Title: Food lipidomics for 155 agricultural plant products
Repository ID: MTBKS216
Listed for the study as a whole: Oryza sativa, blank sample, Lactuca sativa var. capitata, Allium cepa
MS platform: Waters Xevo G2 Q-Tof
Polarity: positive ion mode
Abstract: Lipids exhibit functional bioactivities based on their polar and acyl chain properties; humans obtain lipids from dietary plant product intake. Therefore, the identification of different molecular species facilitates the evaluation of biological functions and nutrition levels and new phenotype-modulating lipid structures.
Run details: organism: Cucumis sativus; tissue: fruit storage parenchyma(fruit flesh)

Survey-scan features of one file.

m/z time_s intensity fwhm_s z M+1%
1367.286 343 9.5e2 5 - -
1481.242 343 9.0e2 6 - -
687.627 344 1.1e3 10 - -
1003.782 344 9.6e2 21 1 48
980.761 344 5.5e2 8 - -
553.439 344 5.2e2 14 - -
858.687 345 1.2e3 13 - -
874.647 345 1.0e3 21 - -
799.626 345 1.0e3 13 - -
710.447 345 6.5e2 10 - -
788.598 345 3.5e2 10 - -
1070.796 346 1.2e3 10 - -
799.613 346 6.0e2 17 - -
338.341 346 4.0e2 21 - -
884.696 346 3.9e2 10 1 52
689.503 346 3.5e2 12 - -
1000.763 348 1.3e3 8 1 86
895.704 348 1.0e3 6 - -
1058.790 348 8.0e2 8 - -
1088.830 348 4.7e2 8 - -
961.747 348 3.6e2 10 - -
904.709 349 7.4e2 12 - -
917.745 349 6.7e2 8 - -
392.298 349 5.0e2 12 - -
871.573 351 1.1e3 12 - -
1094.823 351 8.8e2 4 - -
781.562 351 7.6e2 19 - -
708.650 351 7.5e2 7 - -
910.729 351 5.7e2 14 - -
392.283 351 5.1e2 24 - -
125.107 351 3.7e2 36 - -
778.552 353 9.7e2 12 - -
844.704 353 7.9e2 6 - -
784.549 353 5.6e2 7 - -
1095.845 353 5.3e2 12 - -
656.624 353 4.0e2 7 - -
707.621 353 4.0e2 8 - -
812.631 353 4.0e2 15 - -
898.650 353 3.4e2 11 - -
673.487 353 3.4e2 13 - -
759.583 354 8.5e2 33 - -
151.123 354 5.4e2 22 - -
170.152 354 3.5e2 7 - -
149.023 355 7.4e2 18 - -
783.574 355 6.6e2 12 - -
407.277 357 9.3e2 10 - -
207.156 357 3.7e2 13 - -
898.749 359 1.3e3 12 - -
690.509 359 1.0e3 39 - -
877.641 359 6.7e2 4 - -
251.185 359 5.2e2 25 - -
301.215 359 3.8e2 26 - -
551.425 359 3.6e2 14 - -
887.737 360 1.1e3 11 - -
860.729 360 6.4e2 11 - -
893.542 360 6.0e2 14 1 88
151.120 360 4.1e2 14 - -
816.625 361 1.0e3 7 - -
844.659 361 8.4e2 15 - -
171.147 361 7.5e2 11 - -
820.708 361 6.7e2 6 - -
710.485 361 4.8e2 10 - -
871.718 362 6.5e2 12 - -
1062.791 362 5.1e2 6 - -
1065.775 362 4.9e2 6 - -
900.768 362 3.3e2 9 - -
780.571 363 1.0e3 8 - -
1065.734 363 9.2e2 6 - -
786.596 363 7.2e2 18 - -
784.581 363 5.9e2 21 - -
814.673 363 5.2e2 6 - -
817.641 363 4.7e2 9 - -
692.528 363 4.5e2 6 - -
169.131 365 1.2e3 12 - -
1053.741 365 5.2e2 8 - -
906.725 366 1.0e3 12 - -
838.706 366 7.9e2 9 - -
149.021 366 7.8e2 10 - -
872.751 366 7.1e2 15 - -
883.728 366 5.3e2 8 - -
715.516 366 4.2e2 26 - -
711.483 367 6.5e2 16 - -
712.496 368 1.3e3 35 1 38
188.957 368 1.3e3 24 - -
1459.950 368 6.9e2 12 - -
171.150 368 6.8e2 11 - -
798.665 368 6.1e2 7 - -
691.517 368 5.6e2 20 - -
569.429 368 5.1e2 12 - -
409.387 368 4.2e2 10 - -
849.645 368 4.1e2 8 - -
279.160 368 3.4e2 26 - -
1458.958 371 1.1e3 12 1 76
907.731 371 8.1e2 10 - -
1050.834 371 7.0e2 14 - -
111.092 371 3.9e2 17 - -
724.620 371 3.5e2 14 - -
714.508 373 1.3e3 33 - -
815.668 373 1.3e3 7 1 80
871.732 373 1.2e3 13 - -
732.649 373 1.2e3 7 - -
768.717 373 1.2e3 8 - -
838.654 373 6.8e2 11 - -
129.099 373 6.3e2 17 - -
943.742 373 5.9e2 10 - -
167.034 373 3.5e2 39 - -
111.088 373 3.3e2 12 - -
886.714 374 1.3e3 6 - -
183.149 374 6.3e2 16 - -
838.643 374 4.6e2 16 - -
689.512 374 3.7e2 8 - -
898.661 374 3.6e2 12 - -
170.127 376 9.3e2 29 - -
844.598 376 5.1e2 11 - -
979.775 376 4.8e2 5 - -
926.751 376 4.4e2 25 - -
568.434 376 3.7e2 10 - -
165.128 377 4.5e2 9 - -
876.633 377 4.1e2 11 - -
840.637 377 3.5e2 8 - -
782.572 378 8.0e2 8 - -
873.721 378 3.8e2 4 - -
149.024 378 7.2e2 5 - -
778.530 378 5.3e2 15 - -
979.747 378 4.7e2 4 - -
169.132 379 1.3e3 19 - -
155.113 379 1.1e3 5 - -
886.750 379 5.5e2 6 1 46
883.713 379 4.7e2 5 - -
139.126 379 4.6e2 5 - -
828.676 379 3.4e2 6 - -
151.125 379 3.4e2 11 - -
190.957 380 8.3e2 40 - -
114.092 380 5.5e2 6 - -
170.130 380 1.2e3 6 - -
783.583 380 3.3e2 5 - -
780.558 381 9.6e2 3 - -
831.672 381 7.6e2 6 - -
1036.763 381 3.5e2 3 - -
1072.855 381 8.2e2 3 - -
683.672 381 5.8e2 4 1 53
427.384 382 7.8e2 6 - -
1443.964 382 3.7e2 7 - -
780.577 382 7.3e2 4 - -
885.735 382 6.8e2 4 - -
1444.933 382 4.6e2 2 1 44
735.668 382 3.7e2 4 - -
869.701 382 3.3e2 5 - -
780.547 383 1.1e3 4 - -
757.568 383 6.7e2 6 - -
607.567 383 5.3e2 4 - -
111.090 383 5.3e2 3 - -
873.688 383 4.5e2 6 - -
855.693 383 3.7e2 5 - -
715.672 383 3.5e2 3 - -
757.557 384 6.8e2 7 - -
695.454 384 6.4e2 3 - -
1030.752 384 5.8e2 7 - -
759.572 384 5.3e2 9 1 64
155.117 384 7.1e2 5 - -
392.284 384 5.9e2 8 - -
142.122 384 4.8e2 6 - -
650.656 384 3.3e2 5 - -
834.248 385 1.2e3 4 - -
833.245 385 9.0e2 6 - -
874.564 385 6.1e2 5 - -
781.563 385 3.9e2 5 - -
909.755 385 6.6e2 4 - -
1057.806 385 5.4e2 5 - -
213.184 385 3.3e2 4 - -
1029.754 386 1.2e3 4 - -
908.741 386 9.9e2 7 - -
171.145 386 8.6e2 4 - -
753.718 386 7.2e2 4 - -
910.744 386 4.6e2 3 - -
753.739 387 9.0e2 6 1 32
870.726 387 7.1e2 4 - -
1029.792 387 5.3e2 4 - -
946.765 387 4.5e2 3 1 44
725.679 387 3.8e2 4 - -
779.562 387 5.4e2 3 - -
884.694 387 4.1e2 6 - -
778.543 387 3.6e2 4 - -
689.502 387 3.3e2 5 - -
142.121 388 5.2e2 5 - -
1056.834 388 4.8e2 6 - -
782.554 388 4.7e2 3 1 74
279.157 388 3.5e2 4 - -
846.712 388 1.0e3 3 - -
910.763 388 8.6e2 1 - -
908.751 388 8.1e2 5 - -
1026.845 388 6.0e2 5 - -
151.121 388 4.1e2 11 - -
778.561 388 3.9e2 2 - -
717.658 388 3.4e2 2 - -
147.931 388 1.1e3 5 - -
784.662 388 1.0e3 3 - -
714.517 388 6.8e2 4 - -
758.535 388 6.4e2 5 - -
129.102 388 6.4e2 12 - -
